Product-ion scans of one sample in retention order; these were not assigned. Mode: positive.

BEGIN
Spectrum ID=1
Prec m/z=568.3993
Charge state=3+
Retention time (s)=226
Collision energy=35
#ProductMz	RelativeIntensity
1667.8547	48
1534.0037	49
1173.0018	50
971.4462	45
551.4500	100
173.4594	91
147.3683	55
147.3598	64
147.3507	52
147.3414	68
END

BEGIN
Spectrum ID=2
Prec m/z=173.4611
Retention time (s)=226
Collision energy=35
#ProductMz	RelativeIntensity
171.8548	98
119.1433	95
106.0203	100
52.0009	99
END

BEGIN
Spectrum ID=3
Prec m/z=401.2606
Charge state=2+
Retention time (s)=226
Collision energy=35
#ProductMz	RelativeIntensity
413.1642	21
378.3665	21
342.0052	25
267.1772	22
218.8111	18
200.8913	24
188.3742	17
173.4583	100
124.2810	18
89.0592	22
END

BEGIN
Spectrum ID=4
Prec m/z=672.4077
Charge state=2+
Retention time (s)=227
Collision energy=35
#ProductMz	RelativeIntensity
918.1606	10
655.3805	14
482.6079	8
450.8660	9
213.4453	8
212.1720	8
183.6850	8
177.1116	8
173.4599	100
133.0854	13
END

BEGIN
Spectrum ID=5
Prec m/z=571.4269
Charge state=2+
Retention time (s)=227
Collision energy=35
#ProductMz	RelativeIntensity
1023.2322	22
906.6917	21
636.3826	20
423.8447	20
414.5446	21
372.1803	19
177.1113	35
173.4630	24
173.4559	23
133.0854	100
END

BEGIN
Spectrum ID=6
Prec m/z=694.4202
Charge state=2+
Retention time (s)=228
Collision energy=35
#ProductMz	RelativeIntensity
702.9105	11
506.1328	11
434.5299	11
356.3464	11
351.3692	10
299.1599	10
286.9598	11
275.4622	11
173.4599	100
133.0851	15
END

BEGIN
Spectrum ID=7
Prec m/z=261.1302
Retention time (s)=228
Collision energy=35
#ProductMz	RelativeIntensity
261.1302	100
248.0040	27
233.7494	22
138.9251	25
103.1362	25
91.9169	27
68.1010	23
62.0886	24
END

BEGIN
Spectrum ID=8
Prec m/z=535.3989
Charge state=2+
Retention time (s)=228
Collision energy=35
#ProductMz	RelativeIntensity
415.0106	30
271.9035	26
197.7773	25
177.1115	48
173.4633	61
133.0854	100
126.8380	19
119.7325	18
104.4129	15
END

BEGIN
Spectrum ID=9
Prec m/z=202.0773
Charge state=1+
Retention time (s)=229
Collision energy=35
#ProductMz	RelativeIntensity
202.0771	100
141.8835	3
98.1203	3
81.1007	4
END

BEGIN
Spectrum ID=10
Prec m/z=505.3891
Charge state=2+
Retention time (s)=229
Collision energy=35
#ProductMz	RelativeIntensity
887.3126	16
503.3040	18
406.5445	16
362.2219	24
339.2819	16
221.1373	30
199.1246	23
177.1112	33
173.4616	100
133.0853	88
END

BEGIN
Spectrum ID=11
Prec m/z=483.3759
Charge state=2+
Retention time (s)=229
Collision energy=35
#ProductMz	RelativeIntensity
558.1960	14
504.6996	13
499.1510	14
340.2090	19
310.9904	13
284.1782	28
283.1742	21
243.7464	14
173.4577	100
133.0851	28
END

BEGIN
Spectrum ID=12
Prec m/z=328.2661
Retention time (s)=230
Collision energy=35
#ProductMz	RelativeIntensity
325.7646	20
211.1592	22
169.1348	20
120.8811	25
117.0724	55
98.9838	100
93.0362	52
82.0772	21
75.0258	41
END

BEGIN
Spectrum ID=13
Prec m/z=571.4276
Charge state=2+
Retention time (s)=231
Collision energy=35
#ProductMz	RelativeIntensity
861.6640	23
740.3926	18
313.3428	18
301.5107	20
283.1752	19
221.1376	24
177.1116	47
173.4630	54
173.4538	26
133.0854	100
END

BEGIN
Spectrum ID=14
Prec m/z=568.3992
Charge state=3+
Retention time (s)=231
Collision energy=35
#ProductMz	RelativeIntensity
1498.3221	43
1156.9513	48
855.4160	45
590.7385	40
551.4495	100
431.9853	39
388.3886	41
177.1116	50
173.4648	73
173.4560	79
END

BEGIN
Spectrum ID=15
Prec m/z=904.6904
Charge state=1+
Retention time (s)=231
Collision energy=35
#ProductMz	RelativeIntensity
896.9547	75
606.5480	75
541.3143	67
490.9969	63
444.2034	59
230.0672	60
177.1117	72
137.8241	50
133.0851	100
97.1008	33
END

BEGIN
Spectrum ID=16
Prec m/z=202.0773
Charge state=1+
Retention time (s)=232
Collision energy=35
#ProductMz	RelativeIntensity
202.0770	100
70.0624	3
61.0932	3
60.0826	3
END

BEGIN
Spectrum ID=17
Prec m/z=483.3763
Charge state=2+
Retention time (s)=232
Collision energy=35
#ProductMz	RelativeIntensity
919.4429	20
630.8154	17
524.6819	18
508.5944	19
496.7656	19
284.1782	25
283.1743	35
177.1113	18
173.4616	100
133.0853	26
END

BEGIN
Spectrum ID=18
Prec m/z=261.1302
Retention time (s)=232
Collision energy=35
#ProductMz	RelativeIntensity
261.1294	100
200.9325	55
150.9934	50
133.1522	48
61.9177	38
END

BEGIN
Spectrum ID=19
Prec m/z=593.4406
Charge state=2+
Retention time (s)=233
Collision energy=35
#ProductMz	RelativeIntensity
585.9286	36
221.1375	36
177.1113	80
173.4576	53
147.3866	41
147.3765	38
147.3668	38
147.3568	58
147.3469	37
133.0853	100
END

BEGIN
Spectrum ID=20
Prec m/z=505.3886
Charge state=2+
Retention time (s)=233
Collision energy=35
#ProductMz	RelativeIntensity
429.2126	18
362.2217	30
223.1076	25
221.1379	29
195.1123	28
177.1113	47
173.4652	44
173.4567	100
136.0750	54
133.0853	67
END

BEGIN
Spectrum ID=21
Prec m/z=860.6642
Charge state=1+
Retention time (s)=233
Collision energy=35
#ProductMz	RelativeIntensity
755.2790	100
468.9790	93
437.6696	88
200.0884	70
196.9711	71
169.8688	73
147.1297	79
133.0854	88
125.8475	61
104.9512	48
END

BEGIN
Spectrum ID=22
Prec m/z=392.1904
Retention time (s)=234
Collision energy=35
#ProductMz	RelativeIntensity
392.1904	100
365.8864	7
351.4242	7
337.0571	7
258.1922	6
223.8589	6
122.8480	6
END

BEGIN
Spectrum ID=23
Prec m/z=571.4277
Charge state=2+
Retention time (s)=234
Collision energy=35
#ProductMz	RelativeIntensity
716.6841	17
586.4219	16
457.9119	15
343.4012	17
283.1750	18
221.1375	20
177.1115	50
173.4701	27
173.4583	89
133.0854	100
END

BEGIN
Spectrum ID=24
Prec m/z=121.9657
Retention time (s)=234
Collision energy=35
#ProductMz	RelativeIntensity
105.0691	69
81.0257	74
80.0490	100
70.9795	64
59.9013	74
58.9010	67
END

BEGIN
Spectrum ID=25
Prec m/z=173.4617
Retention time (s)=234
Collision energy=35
#ProductMz	RelativeIntensity
158.9437	78
157.1889	81
100.0698	82
83.9840	79
74.0842	79
70.0648	100
66.9592	76
END

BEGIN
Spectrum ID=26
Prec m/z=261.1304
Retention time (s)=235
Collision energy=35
#ProductMz	RelativeIntensity
261.1303	100
215.7721	17
99.9106	15
81.0872	13
59.0356	14
END

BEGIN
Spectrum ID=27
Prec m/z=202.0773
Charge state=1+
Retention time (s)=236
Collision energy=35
#ProductMz	RelativeIntensity
202.0770	100
171.1856	3
126.9269	3
102.0908	4
101.9418	3
66.9148	3
65.9625	3
END

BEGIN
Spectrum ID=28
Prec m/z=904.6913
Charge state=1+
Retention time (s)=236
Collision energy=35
#ProductMz	RelativeIntensity
888.6749	83
858.2911	100
664.7148	80
522.7650	82
495.8258	91
453.4972	86
416.0893	90
186.9652	78
185.1460	70
133.0851	66
END

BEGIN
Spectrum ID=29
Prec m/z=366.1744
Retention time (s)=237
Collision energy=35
#ProductMz	RelativeIntensity
366.1745	100
348.8674	4
348.1644	6
250.1159	7
212.1833	4
94.1080	4
90.0969	4
61.9751	5
END

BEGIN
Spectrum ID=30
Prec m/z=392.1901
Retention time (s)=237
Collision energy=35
#ProductMz	RelativeIntensity
392.1905	100
285.8276	4
232.0972	3
223.2755	5
207.9777	4
139.9193	4
END

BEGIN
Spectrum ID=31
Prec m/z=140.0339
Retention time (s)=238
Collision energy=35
#ProductMz	RelativeIntensity
140.0337	100
133.9571	30
121.1260	26
116.9714	50
99.0133	47
98.0055	77
79.0370	25
70.0646	29
57.9345	52
57.0153	28
END

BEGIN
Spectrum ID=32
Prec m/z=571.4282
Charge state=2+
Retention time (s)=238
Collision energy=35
#ProductMz	RelativeIntensity
743.8946	18
530.0584	20
484.4690	17
277.5697	17
209.4514	18
189.5653	17
177.1112	49
173.4657	33
173.4567	67
133.0854	100
END

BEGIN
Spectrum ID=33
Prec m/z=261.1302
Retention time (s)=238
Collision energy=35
#ProductMz	RelativeIntensity
261.1300	62
173.4624	100
173.4533	19
129.4053	13
90.2145	11
86.9382	12
END

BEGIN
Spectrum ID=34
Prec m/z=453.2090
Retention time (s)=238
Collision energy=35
#ProductMz	RelativeIntensity
453.2093	100
395.3602	86
338.6623	62
161.0079	53
152.9186	63
125.8878	45
120.8430	51
89.0591	68
END

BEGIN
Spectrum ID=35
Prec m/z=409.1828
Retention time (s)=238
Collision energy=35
#ProductMz	RelativeIntensity
409.1833	100
370.0502	26
325.8129	24
248.8158	23
66.9266	25
END

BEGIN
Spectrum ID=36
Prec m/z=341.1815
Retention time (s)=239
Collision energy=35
#ProductMz	RelativeIntensity
323.6831	54
195.0762	100
146.8600	46
129.1017	86
98.0599	54
72.0804	64
70.0648	90
END

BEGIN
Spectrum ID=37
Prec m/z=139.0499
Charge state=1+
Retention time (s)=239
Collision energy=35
#ProductMz	RelativeIntensity
139.0497	63
124.0990	23
123.0913	32
121.0391	47
94.0284	27
83.0600	26
78.0334	100
70.0284	32
66.0335	23
54.0337	27
END

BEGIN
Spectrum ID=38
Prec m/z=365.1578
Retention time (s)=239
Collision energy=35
#ProductMz	RelativeIntensity
259.8258	75
234.1454	79
177.1008	75
164.9134	100
163.9763	88
158.1458	88
105.0750	81
65.0514	86
END

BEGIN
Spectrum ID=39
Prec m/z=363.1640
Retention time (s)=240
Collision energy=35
#ProductMz	RelativeIntensity
363.1628	100
274.8110	29
218.2406	26
212.8925	24
181.2110	27
159.1938	24
END

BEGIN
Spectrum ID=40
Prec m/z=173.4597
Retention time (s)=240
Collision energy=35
#ProductMz	RelativeIntensity
173.4630	43
162.7987	39
147.3759	47
147.3664	46
147.3558	100
147.3475	41
83.4530	36
78.6527	35
77.8124	37
51.4590	41
END

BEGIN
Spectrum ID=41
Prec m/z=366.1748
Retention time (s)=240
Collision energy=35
#ProductMz	RelativeIntensity
366.1745	100
290.9492	6
65.9849	6
END

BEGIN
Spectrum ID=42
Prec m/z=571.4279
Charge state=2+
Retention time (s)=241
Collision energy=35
#ProductMz	RelativeIntensity
1084.6694	25
767.2029	19
657.3854	21
563.4186	20
308.6492	18
222.3761	19
221.1373	23
177.1114	45
173.4587	71
133.0854	100
END

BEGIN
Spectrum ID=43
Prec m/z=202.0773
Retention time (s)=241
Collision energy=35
#ProductMz	RelativeIntensity
202.0771	100
185.9424	3
176.2213	4
62.0923	4
END

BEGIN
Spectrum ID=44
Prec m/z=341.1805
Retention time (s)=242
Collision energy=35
#ProductMz	RelativeIntensity
315.0459	92
203.0347	80
139.0725	94
72.0803	100
END

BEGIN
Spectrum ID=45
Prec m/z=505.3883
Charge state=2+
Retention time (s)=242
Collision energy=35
#ProductMz	RelativeIntensity
985.3328	13
774.2323	11
547.3303	14
455.8468	11
415.5721	12
362.2220	27
199.1242	17
177.1114	30
173.4588	100
133.0853	51
END

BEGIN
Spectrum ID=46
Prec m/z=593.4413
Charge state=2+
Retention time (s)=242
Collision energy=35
#ProductMz	RelativeIntensity
978.9702	12
813.5067	14
560.0490	12
371.3792	15
352.9621	12
298.8527	13
273.5969	14
235.8185	13
173.4601	100
133.0852	28
END

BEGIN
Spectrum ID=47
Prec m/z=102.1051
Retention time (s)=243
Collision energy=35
#ProductMz	RelativeIntensity
102.1021	100
85.0756	29
60.0805	33
60.0553	21
END

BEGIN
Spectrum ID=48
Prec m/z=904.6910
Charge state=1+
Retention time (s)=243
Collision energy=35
#ProductMz	RelativeIntensity
814.6998	100
536.1862	72
432.2787	71
395.7294	70
275.8709	63
234.0126	64
222.1396	70
167.0744	54
154.8284	65
131.1213	53
END

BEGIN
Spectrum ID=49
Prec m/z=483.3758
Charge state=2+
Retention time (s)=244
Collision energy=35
#ProductMz	RelativeIntensity
701.0423	31
600.2570	33
283.1746	48
173.4571	56
147.3743	46
147.3645	57
147.3557	51
147.3455	40
147.3274	34
133.0853	100
END

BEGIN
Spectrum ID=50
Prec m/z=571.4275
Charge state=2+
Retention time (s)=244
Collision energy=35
#ProductMz	RelativeIntensity
608.0400	21
554.4491	18
552.0359	19
511.3079	19
504.5187	18
246.9355	17
177.1113	55
173.4578	69
133.0854	100
117.0907	19
END

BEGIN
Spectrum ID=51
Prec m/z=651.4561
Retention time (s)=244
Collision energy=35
#ProductMz	RelativeIntensity
531.2878	33
529.4384	36
512.7367	34
428.0258	36
347.6965	32
133.0856	44
89.0592	100
87.0438	43
END

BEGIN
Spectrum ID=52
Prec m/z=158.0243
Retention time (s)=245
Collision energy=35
#ProductMz	RelativeIntensity
158.0240	67
139.9024	51
104.9434	65
102.0908	79
94.0260	100
END

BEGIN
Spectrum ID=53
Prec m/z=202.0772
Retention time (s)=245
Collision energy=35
#ProductMz	RelativeIntensity
202.0770	100
119.0714	3
107.0493	3
68.9906	3
END

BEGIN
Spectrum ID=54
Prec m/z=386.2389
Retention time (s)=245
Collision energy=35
#ProductMz	RelativeIntensity
311.8704	100
133.8630	85
94.9963	88
87.0436	100
72.8902	76
END

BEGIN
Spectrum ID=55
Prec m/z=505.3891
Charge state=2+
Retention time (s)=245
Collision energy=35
#ProductMz	RelativeIntensity
915.0469	26
530.8605	24
456.3563	26
362.2221	51
346.8655	23
290.1998	24
278.7389	23
177.1113	49
173.4577	44
133.0853	100
END

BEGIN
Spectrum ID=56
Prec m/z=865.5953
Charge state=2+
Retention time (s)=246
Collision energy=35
#ProductMz	RelativeIntensity
1415.9534	15
1057.4747	16
734.0934	13
297.1070	13
246.1228	12
208.2955	12
173.4639	100
173.4545	67
165.6988	12
161.8719	12
END

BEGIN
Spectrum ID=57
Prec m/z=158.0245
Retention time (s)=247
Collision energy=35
#ProductMz	RelativeIntensity
118.0912	84
112.9227	97
70.0648	100
END

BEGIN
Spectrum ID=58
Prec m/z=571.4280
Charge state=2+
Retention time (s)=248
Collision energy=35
#ProductMz	RelativeIntensity
901.6840	17
406.3884	16
327.3266	16
325.5456	16
258.6394	18
221.6390	19
221.1375	40
177.1113	30
173.4591	100
133.0853	92
END

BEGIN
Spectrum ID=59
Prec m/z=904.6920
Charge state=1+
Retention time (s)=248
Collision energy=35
#ProductMz	RelativeIntensity
871.5275	100
823.6251	98
678.4009	86
614.2350	96
382.9673	85
311.1739	84
151.0725	70
147.0444	66
140.9857	61
133.0853	86
END

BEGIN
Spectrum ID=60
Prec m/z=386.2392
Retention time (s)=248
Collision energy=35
#ProductMz	RelativeIntensity
184.0891	72
168.0265	81
151.8499	79
87.0439	100
END

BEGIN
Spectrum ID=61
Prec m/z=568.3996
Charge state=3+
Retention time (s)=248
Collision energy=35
#ProductMz	RelativeIntensity
1143.1056	15
1142.9220	14
892.2688	15
746.4636	14
551.4510	32
426.3545	15
177.1115	32
173.9967	14
173.4586	100
169.9616	15
END

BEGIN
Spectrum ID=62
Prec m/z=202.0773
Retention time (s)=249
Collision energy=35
#ProductMz	RelativeIntensity
202.0771	100
190.9104	3
132.8567	3
120.9694	4
111.0425	3
82.8818	3
76.9422	3
71.0387	3
67.0092	3
END

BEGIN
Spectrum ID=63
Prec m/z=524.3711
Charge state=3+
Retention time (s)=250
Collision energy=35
#ProductMz	RelativeIntensity
1362.6173	5
524.3691	100
507.4246	11
506.3582	19
341.3053	5
205.8914	5
184.0726	54
173.4636	5
173.4559	8
133.0852	11
END

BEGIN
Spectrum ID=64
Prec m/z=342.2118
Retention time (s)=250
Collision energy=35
#ProductMz	RelativeIntensity
248.1771	91
106.0000	100
87.0437	99
END

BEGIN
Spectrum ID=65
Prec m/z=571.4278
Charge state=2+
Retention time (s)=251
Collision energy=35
#ProductMz	RelativeIntensity
956.7787	12
544.6479	11
341.3411	10
339.4654	10
302.4482	9
283.1735	10
177.1113	15
173.4614	100
173.4526	20
133.0854	56
END

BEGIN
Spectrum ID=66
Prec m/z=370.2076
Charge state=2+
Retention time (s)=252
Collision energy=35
#ProductMz	RelativeIntensity
508.4687	16
461.0303	16
394.7387	14
362.9704	14
348.5414	14
227.1271	100
173.4649	42
173.4542	41
165.0904	29
121.0643	40
END

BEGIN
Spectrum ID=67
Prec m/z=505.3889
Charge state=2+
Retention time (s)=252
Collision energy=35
#ProductMz	RelativeIntensity
844.6427	21
547.3298	20
362.2223	44
221.1378	35
177.1113	45
173.4620	29
147.3691	22
147.3594	33
147.3501	24
133.0853	100
END

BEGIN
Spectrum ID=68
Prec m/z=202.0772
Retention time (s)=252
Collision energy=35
#ProductMz	RelativeIntensity
202.0771	100
190.9839	3
71.0682	10
70.0648	16
55.0376	3
END

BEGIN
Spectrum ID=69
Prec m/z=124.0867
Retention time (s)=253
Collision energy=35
#ProductMz	RelativeIntensity
124.0863	100
120.0053	13
107.0597	37
101.1123	13
96.0440	27
92.8806	12
83.0601	29
57.0444	20
END

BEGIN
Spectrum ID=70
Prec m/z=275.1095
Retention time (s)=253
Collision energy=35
#ProductMz	RelativeIntensity
264.7347	40
217.6513	42
173.4649	50
173.4574	100
154.4245	42
136.0754	60
120.9244	48
84.5904	45
63.8095	50
END

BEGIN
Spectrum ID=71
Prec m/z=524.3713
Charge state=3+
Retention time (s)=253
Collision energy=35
#ProductMz	RelativeIntensity
741.5930	10
562.0743	13
524.3693	85
507.4244	36
507.2925	12
448.8898	10
184.0727	47
177.1114	10
173.4607	100
133.0854	25
END

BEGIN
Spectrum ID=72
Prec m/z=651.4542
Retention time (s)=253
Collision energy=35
#ProductMz	RelativeIntensity
631.9544	50
177.1114	72
137.9562	44
133.0854	98
114.9304	48
108.8639	44
102.0668	49
89.0594	100
87.0438	76
END

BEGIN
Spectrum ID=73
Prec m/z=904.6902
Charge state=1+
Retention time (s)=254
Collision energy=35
#ProductMz	RelativeIntensity
704.7538	78
498.5032	99
402.3834	77
347.9751	77
326.1474	74
253.7379	78
248.2125	73
133.0853	100
116.9069	60
111.0487	49
END

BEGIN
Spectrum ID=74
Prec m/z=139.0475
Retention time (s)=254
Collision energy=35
#ProductMz	RelativeIntensity
126.9369	61
124.0988	51
121.0390	71
118.9420	53
106.8905	53
98.9837	52
83.0599	100
60.0553	52
END

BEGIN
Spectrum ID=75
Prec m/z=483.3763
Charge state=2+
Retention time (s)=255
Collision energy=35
#ProductMz	RelativeIntensity
900.4203	17
820.6570	18
686.4883	20
329.5047	18
205.7549	17
185.7665	17
177.1116	19
173.4651	57
173.4556	100
133.0853	40
END

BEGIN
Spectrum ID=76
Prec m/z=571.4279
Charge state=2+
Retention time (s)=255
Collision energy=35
#ProductMz	RelativeIntensity
563.4150	16
547.4239	18
339.6216	15
233.8327	16
221.6397	23
221.1367	18
177.1112	50
173.4598	73
144.0531	15
133.0853	100
END

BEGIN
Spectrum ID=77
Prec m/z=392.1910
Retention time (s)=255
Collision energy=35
#ProductMz	RelativeIntensity
392.1901	75
173.4619	100
171.8895	56
147.6042	60
129.4155	65
118.6623	54
87.5272	56
69.7251	52
66.0229	54
END

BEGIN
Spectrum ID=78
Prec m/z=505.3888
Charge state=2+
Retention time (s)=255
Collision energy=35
#ProductMz	RelativeIntensity
652.4085	9
547.3349	10
459.2802	9
393.5284	9
364.6033	11
362.2223	16
221.1381	13
177.1111	23
173.4608	100
133.0853	39
END

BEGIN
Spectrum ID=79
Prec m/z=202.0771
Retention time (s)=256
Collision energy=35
#ProductMz	RelativeIntensity
202.0770	100
94.9845	3
71.0680	3
70.0648	4
END

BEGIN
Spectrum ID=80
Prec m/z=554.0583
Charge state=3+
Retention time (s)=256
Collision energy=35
#ProductMz	RelativeIntensity
1463.8097	50
1032.0212	50
933.4549	52
542.2482	50
355.0687	67
173.4594	100
147.3706	56
147.3619	78
147.3532	61
147.3438	51
END

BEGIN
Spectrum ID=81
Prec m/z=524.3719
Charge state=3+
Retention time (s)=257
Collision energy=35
#ProductMz	RelativeIntensity
1504.2854	9
923.3320	7
906.3639	8
572.2604	10
524.3697	35
507.4238	25
184.0726	12
177.1114	12
173.4619	100
133.0852	11
END

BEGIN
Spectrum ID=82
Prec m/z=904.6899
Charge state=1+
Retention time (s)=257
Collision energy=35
#ProductMz	RelativeIntensity
598.2458	80
402.1360	72
311.2216	69
302.3175	62
253.8152	69
242.2087	58
208.8559	64
177.1113	100
133.0857	99
119.0487	44
END

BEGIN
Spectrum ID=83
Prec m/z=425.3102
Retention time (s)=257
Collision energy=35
#ProductMz	RelativeIntensity
402.4957	98
400.0884	88
370.8022	98
301.1032	94
156.9554	84
147.1916	94
120.9512	100
101.0872	95
77.9764	84
END

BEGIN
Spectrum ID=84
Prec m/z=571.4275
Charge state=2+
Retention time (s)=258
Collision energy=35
#ProductMz	RelativeIntensity
1054.6349	13
1041.7531	15
905.6922	14
884.7130	16
703.5710	12
563.4157	13
177.1113	27
173.4602	100
134.0889	20
133.0853	71
END

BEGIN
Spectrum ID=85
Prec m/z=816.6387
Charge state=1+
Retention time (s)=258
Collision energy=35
#ProductMz	RelativeIntensity
625.3145	59
266.0280	54
259.1402	54
230.9903	55
184.2179	43
176.9673	45
165.0116	39
162.8238	41
133.0853	100
89.0592	35
END

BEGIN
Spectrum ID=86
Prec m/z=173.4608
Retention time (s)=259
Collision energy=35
#ProductMz	RelativeIntensity
173.4647	100
87.3747	22
78.7078	21
62.0655	20
60.9819	20
59.4487	24
55.6398	19
53.4763	19
END

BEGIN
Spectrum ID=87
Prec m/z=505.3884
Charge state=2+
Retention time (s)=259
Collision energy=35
#ProductMz	RelativeIntensity
1004.6978	24
362.2209	30
221.1379	46
177.1113	44
173.4628	34
147.3768	23
147.3672	32
147.3589	35
147.3493	21
133.0853	100
END

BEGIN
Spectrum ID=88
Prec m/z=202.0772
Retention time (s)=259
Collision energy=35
#ProductMz	RelativeIntensity
202.0771	100
169.8109	3
159.2062	4
75.1072	4
69.0706	4
END

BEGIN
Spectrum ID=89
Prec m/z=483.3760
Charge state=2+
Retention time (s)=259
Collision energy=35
#ProductMz	RelativeIntensity
610.9672	39
369.8806	36
310.1943	36
284.1770	47
283.1746	58
192.2911	37
173.4605	83
147.3589	67
147.3495	62
133.0853	100
END

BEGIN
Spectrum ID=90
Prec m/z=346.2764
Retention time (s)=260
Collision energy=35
#ProductMz	RelativeIntensity
304.2287	100
240.0598	23
221.2332	24
210.1487	22
186.9074	22
128.1121	21
95.0978	22
93.0361	98
75.0257	35
71.9889	25
END

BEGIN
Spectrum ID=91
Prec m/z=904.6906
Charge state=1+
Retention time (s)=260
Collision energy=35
#ProductMz	RelativeIntensity
822.8285	86
530.2669	100
437.8759	86
281.9988	89
210.2281	65
152.8770	72
116.9214	59
END

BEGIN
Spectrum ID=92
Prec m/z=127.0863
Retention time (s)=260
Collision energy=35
#ProductMz	RelativeIntensity
110.0596	20
94.9090	14
85.0757	100
82.0649	14
END

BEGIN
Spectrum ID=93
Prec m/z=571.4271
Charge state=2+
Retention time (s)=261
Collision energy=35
#ProductMz	RelativeIntensity
1120.6049	23
715.5770	21
552.7686	21
437.2768	21
355.2043	19
268.5952	21
221.6400	21
177.1115	31
173.4608	53
133.0854	100
END

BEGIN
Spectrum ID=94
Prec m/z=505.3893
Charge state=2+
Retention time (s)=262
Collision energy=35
#ProductMz	RelativeIntensity
764.4060	17
744.0153	19
367.7832	19
286.8874	18
249.8286	18
249.8117	16
177.1118	31
173.4637	100
173.4542	54
133.0853	50
END

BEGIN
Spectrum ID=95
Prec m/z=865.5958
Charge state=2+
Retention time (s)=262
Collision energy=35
#ProductMz	RelativeIntensity
1504.5383	46
865.6010	80
778.9402	46
548.4717	46
475.2216	47
294.6172	48
173.4597	100
147.3731	58
147.3652	54
147.3565	83
END

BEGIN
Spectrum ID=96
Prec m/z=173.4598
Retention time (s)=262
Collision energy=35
#ProductMz	RelativeIntensity
103.8945	96
77.0681	90
66.9993	100
END

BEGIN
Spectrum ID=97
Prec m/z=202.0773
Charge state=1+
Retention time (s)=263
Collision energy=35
#ProductMz	RelativeIntensity
202.0770	100
188.8059	3
161.9651	3
152.0620	3
106.1135	3
97.1049	3
95.0044	3
END

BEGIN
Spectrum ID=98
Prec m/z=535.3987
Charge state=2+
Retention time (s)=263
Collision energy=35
#ProductMz	RelativeIntensity
390.1969	12
278.2123	15
221.1377	14
219.9044	11
177.1110	14
173.4670	22
173.4575	100
172.2910	12
151.7771	11
133.0853	28
END

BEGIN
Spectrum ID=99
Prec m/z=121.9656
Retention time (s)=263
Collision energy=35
#ProductMz	RelativeIntensity
102.8843	94
93.0569	100
80.8943	88
END

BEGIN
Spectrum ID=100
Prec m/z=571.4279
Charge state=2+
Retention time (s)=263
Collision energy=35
#ProductMz	RelativeIntensity
1028.0864	17
817.6393	19
563.4125	26
376.8311	17
318.5652	18
221.1374	18
217.7751	18
177.1115	60
173.4612	87
133.0854	100
END

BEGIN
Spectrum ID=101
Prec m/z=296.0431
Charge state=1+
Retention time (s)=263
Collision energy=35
#ProductMz	RelativeIntensity
267.0038	16
256.2318	3
221.0160	9
198.0001	100
170.2014	2
161.0206	2
135.9813	4
86.0209	2
68.9052	2
END

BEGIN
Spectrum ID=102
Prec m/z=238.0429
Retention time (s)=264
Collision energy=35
#ProductMz	RelativeIntensity
238.0423	60
221.0948	10
221.0165	19
198.0000	100
154.9316	9
138.9921	60
135.9814	15
END

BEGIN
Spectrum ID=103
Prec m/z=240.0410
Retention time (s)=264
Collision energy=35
#ProductMz	RelativeIntensity
240.0402	48
226.8006	17
199.9981	100
152.9109	17
140.9903	74
123.9845	17
59.0522	17
END

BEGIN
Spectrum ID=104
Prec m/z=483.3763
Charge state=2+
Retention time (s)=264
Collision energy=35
#ProductMz	RelativeIntensity
240.0405	100
239.0326	65
238.0426	30
237.0349	15
209.9938	66
199.9980	22
173.4648	14
173.4560	17
140.9904	25
133.0855	15
END

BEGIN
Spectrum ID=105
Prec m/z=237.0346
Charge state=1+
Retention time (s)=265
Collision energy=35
#ProductMz	RelativeIntensity
207.9950	14
184.8935	8
162.0080	16
138.9922	100
121.9659	11
121.8743	8
121.1425	8
120.9816	14
END

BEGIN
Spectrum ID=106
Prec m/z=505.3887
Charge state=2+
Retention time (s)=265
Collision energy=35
#ProductMz	RelativeIntensity
602.1860	15
362.2223	26
337.6510	16
283.1732	17
280.2953	16
197.9916	15
177.1112	42
173.4659	28
173.4568	100
133.0853	83
END

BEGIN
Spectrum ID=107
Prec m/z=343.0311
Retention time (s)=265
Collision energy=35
#ProductMz	RelativeIntensity
341.3856	36
240.2312	50
224.2262	34
163.9707	32
162.0077	34
138.8400	34
127.0515	35
100.0864	100
77.0547	30
END

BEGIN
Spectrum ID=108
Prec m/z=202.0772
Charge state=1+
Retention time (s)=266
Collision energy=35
#ProductMz	RelativeIntensity
202.0769	100
173.4618	10
148.4954	3
138.2469	3
133.3485	3
102.8030	3
87.5829	3
86.4634	3
56.6500	3
52.1108	3
END

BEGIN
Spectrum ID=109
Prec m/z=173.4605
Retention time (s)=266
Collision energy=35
#ProductMz	RelativeIntensity
144.9621	100
132.1527	92
79.0313	96
73.0986	84
55.9701	75
55.9449	82
END

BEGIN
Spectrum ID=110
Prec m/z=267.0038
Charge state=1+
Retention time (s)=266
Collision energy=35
#ProductMz	RelativeIntensity
222.0186	24
210.7917	28
198.0002	100
98.9838	47
61.9122	28
END

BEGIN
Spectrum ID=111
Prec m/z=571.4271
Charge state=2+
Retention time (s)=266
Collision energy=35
#ProductMz	RelativeIntensity
595.6929	14
563.9199	15
563.4152	14
342.3452	14
283.1737	16
221.6393	14
221.1372	15
177.1114	35
173.4575	100
133.0852	65
END

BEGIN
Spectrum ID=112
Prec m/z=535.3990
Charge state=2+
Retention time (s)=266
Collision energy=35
#ProductMz	RelativeIntensity
996.8843	30
975.7374	27
650.2728	32
537.4907	31
343.8065	27
222.3841	25
188.0883	26
177.1114	31
173.4576	100
133.0853	97
END

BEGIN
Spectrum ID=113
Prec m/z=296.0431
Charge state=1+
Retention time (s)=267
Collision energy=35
#ProductMz	RelativeIntensity
267.0034	14
251.0628	2
221.0160	33
198.0001	100
179.9897	2
135.9812	4
116.0523	3
END

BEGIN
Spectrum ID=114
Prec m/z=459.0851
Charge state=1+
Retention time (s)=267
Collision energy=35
#ProductMz	RelativeIntensity
279.0690	36
278.0609	8
265.1894	4
254.7897	4
180.0187	5
162.9914	7
162.0081	55
100.0865	100
89.0594	5
74.0563	4
END

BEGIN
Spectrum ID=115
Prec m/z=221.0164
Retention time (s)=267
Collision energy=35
#ProductMz	RelativeIntensity
198.0002	100
180.8899	10
135.9815	12
96.0286	9
END

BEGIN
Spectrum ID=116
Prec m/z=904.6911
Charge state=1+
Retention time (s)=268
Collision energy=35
#ProductMz	RelativeIntensity
133.0847	100
126.1401	87
121.8499	70
113.9682	78
107.8739	69
END

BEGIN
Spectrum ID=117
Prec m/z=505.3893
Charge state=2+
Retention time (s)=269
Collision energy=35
#ProductMz	RelativeIntensity
660.2693	21
653.8848	20
378.5482	19
362.2221	51
268.6616	20
221.1379	24
177.1115	24
173.4661	27
173.4569	100
133.0854	95
END

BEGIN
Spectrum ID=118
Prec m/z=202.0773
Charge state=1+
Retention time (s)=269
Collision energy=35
#ProductMz	RelativeIntensity
202.0771	100
136.1296	3
132.9556	3
90.1064	4
78.9605	4
END

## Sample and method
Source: Homo sapiens
Instrument: Obitrap ID-X Tribrid
Decomposition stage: Fresh
Method: HILIC, positive ESI, metabolomics
Clinical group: deceased body donor
Time: 2-10 days (fresh, pre-placement)
Material: tibial bone
Dataset: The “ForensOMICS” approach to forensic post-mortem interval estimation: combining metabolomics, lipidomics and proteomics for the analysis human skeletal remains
